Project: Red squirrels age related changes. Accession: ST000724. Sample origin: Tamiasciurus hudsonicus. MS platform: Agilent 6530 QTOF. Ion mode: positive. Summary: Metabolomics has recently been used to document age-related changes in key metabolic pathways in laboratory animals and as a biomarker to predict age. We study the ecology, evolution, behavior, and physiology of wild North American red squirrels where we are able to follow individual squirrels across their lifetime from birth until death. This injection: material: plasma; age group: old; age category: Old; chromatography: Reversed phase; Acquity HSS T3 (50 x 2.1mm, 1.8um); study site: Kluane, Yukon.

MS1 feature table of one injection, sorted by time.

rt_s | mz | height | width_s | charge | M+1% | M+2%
146 | 311.123 | 5.4e3 | 3 | 1 | 20 | -
146 | 245.148 | 4.9e3 | 15 | - | - | -
147 | 188.126 | 3.6e3 | 7 | - | - | -
147 | 168.063 | 2.8e3 | 4 | - | - | -
149 | 118.053 | 5.1e3 | 10 | - | - | -
152 | 291.038 | 4.4e3 | 9 | - | - | -
152 | 210.015 | 4.0e3 | 2 | - | - | -
153 | 107.017 | 3.0e3 | 8 | - | - | -
153 | 247.094 | 6.8e3 | 4 | - | - | -
153 | 169.060 | 3.1e3 | 6 | - | - | -
154 | 331.131 | 7.3e3 | 7 | 1 | 27 | -
154 | 305.052 | 2.6e3 | 7 | - | - | -
154 | 146.083 | 1.3e4 | 8 | - | - | -
154 | 103.023 | 1.0e4 | 8 | 1 | 10 | -
154 | 534.166 | 5.8e3 | 6 | 1 | 36 | -
154 | 685.264 | 2.8e3 | 7 | 1 | 40 | -
155 | 148.042 | 4.1e3 | 8 | - | - | -
155 | 204.008 | 2.9e3 | 8 | - | - | -
156 | 298.080 | 9.5e3 | 5 | 1 | 19 | -
156 | 320.062 | 6.2e3 | 6 | - | - | -
157 | 239.047 | 8.6e3 | 10 | - | - | -
157 | 84.930 | 4.0e3 | 10 | - | - | -
157 | 141.019 | 4.8e3 | 3 | - | - | -
158 | 290.126 | 3.7e3 | 3 | - | - | -
162 | 195.106 | 6.3e3 | 4 | - | - | -
162 | 157.998 | 3.1e3 | 2 | - | - | -
162 | 97.965 | 2.8e3 | 4 | - | - | -
162 | 142.961 | 2.6e3 | 5 | - | - | -
163 | 125.983 | 1.4e4 | 4 | - | - | -
163 | 403.188 | 7.8e3 | 7 | - | - | -
163 | 158.149 | 7.3e3 | 4 | - | - | -
163 | 305.084 | 3.0e3 | 4 | 1 | 21 | -
163 | 283.102 | 2.7e3 | 4 | - | - | -
164 | 173.124 | 6.0e3 | 4 | - | - | -
164 | 223.087 | 3.1e3 | 5 | - | - | -
164 | 245.098 | 9.4e3 | 5 | - | - | -
164 | 202.141 | 4.3e3 | 6 | - | - | -
165 | 174.113 | 3.9e3 | 4 | - | - | -
166 | 195.109 | 8.3e3 | 5 | - | - | -
166 | 132.101 | 7.1e3 | 52 | - | - | -
166 | 298.123 | 2.9e3 | 5 | - | - | -
167 | 173.127 | 7.6e3 | 5 | - | - | -
167 | 203.059 | 2.9e3 | 5 | - | - | -
169 | 179.559 | 2.6e3 | 7 | - | - | -
170 | 276.065 | 5.3e3 | 11 | 1 | 20 | 18
170 | 290.159 | 2.6e3 | 5 | - | - | -
170 | 265.078 | 4.3e3 | 6 | - | - | -
170 | 502.184 | 2.7e3 | 5 | 1 | 33 | 14
171 | 395.257 | 1.6e4 | 5 | 1 | 21 | 9
171 | 734.300 | 1.3e4 | 5 | 1 | 32 | 25
171 | 140.142 | 7.5e3 | 10 | 1 | 13 | -
171 | 971.403 | 6.4e3 | 4 | 1 | 46 | 36
171 | 276.068 | 6.1e3 | 5 | 1 | 17 | 16
171 | 137.047 | 3.3e3 | 12 | - | - | -
171 | 159.046 | 6.8e3 | 10 | 2 | 14 | -
171 | 302.196 | 4.0e3 | 10 | - | - | -
173 | 157.083 | 4.3e3 | 7 | - | - | -
173 | 125.070 | 2.7e3 | 7 | - | - | -
174 | 311.124 | 4.9e3 | 3 | - | - | -
174 | 122.055 | 3.6e3 | 7 | - | - | -
174 | 218.138 | 3.3e3 | 4 | - | - | -
174 | 250.093 | 2.7e3 | 5 | - | - | -
175 | 199.106 | 4.1e3 | 9 | - | - | -
176 | 276.180 | 5.3e3 | 7 | 1 | 18 | -
178 | 328.139 | 5.4e3 | 8 | 1 | 25 | -
179 | 61.039 | 5.6e3 | 42 | - | - | -
179 | 158.007 | 3.7e3 | 3 | - | - | -
180 | 141.051 | 7.4e3 | 7 | - | - | -
180 | 323.160 | 5.0e3 | 4 | 1 | 20 | -
181 | 127.074 | 8.2e3 | 6 | - | - | -
181 | 145.083 | 3.5e3 | 11 | - | - | -
181 | 146.115 | 2.7e3 | 11 | - | - | -
182 | 182.078 | 7.6e3 | 6 | - | - | -
182 | 209.072 | 6.0e3 | 8 | - | - | -
182 | 100.076 | 3.2e3 | 5 | - | - | -
183 | 160.095 | 4.0e3 | 5 | - | - | -
184 | 97.969 | 3.1e3 | 56 | - | - | -
184 | 307.667 | 1.2e4 | 4 | 2 | 35 | -
185 | 202.143 | 1.2e4 | 7 | - | - | -
185 | 282.120 | 4.8e3 | 4 | 1 | 22 | -
186 | 203.048 | 3.4e3 | 7 | - | - | -
189 | 382.180 | 6.4e3 | 5 | 1 | 22 | 11
190 | 330.083 | 2.9e3 | 6 | - | - | -
190 | 227.101 | 2.7e3 | 5 | - | - | -
191 | 171.063 | 7.4e3 | 7 | - | - | -
193 | 169.047 | 1.4e4 | 7 | - | - | -
193 | 260.094 | 5.9e3 | 9 | - | - | -
193 | 238.111 | 4.3e3 | 10 | - | - | -
194 | 111.043 | 3.9e3 | 6 | - | - | -
195 | 146.116 | 6.0e3 | 6 | - | - | -
198 | 183.071 | 2.9e3 | 11 | - | - | -
199 | 118.086 | 8.4e3 | 50 | 1 | 9 | -
199 | 126.974 | 3.1e3 | 53 | - | - | -
199 | 161.090 | 2.9e3 | 9 | - | - | -
199 | 182.984 | 4.8e3 | 57 | - | - | -
199 | 158.003 | 3.5e3 | 4 | - | - | -
200 | 384.115 | 1.2e4 | 5 | 1 | 25 | -
202 | 141.958 | 1.7e4 | 56 | - | - | -
203 | 129.536 | 5.3e3 | 6 | - | - | -
204 | 150.054 | 4.7e3 | 12 | - | - | -
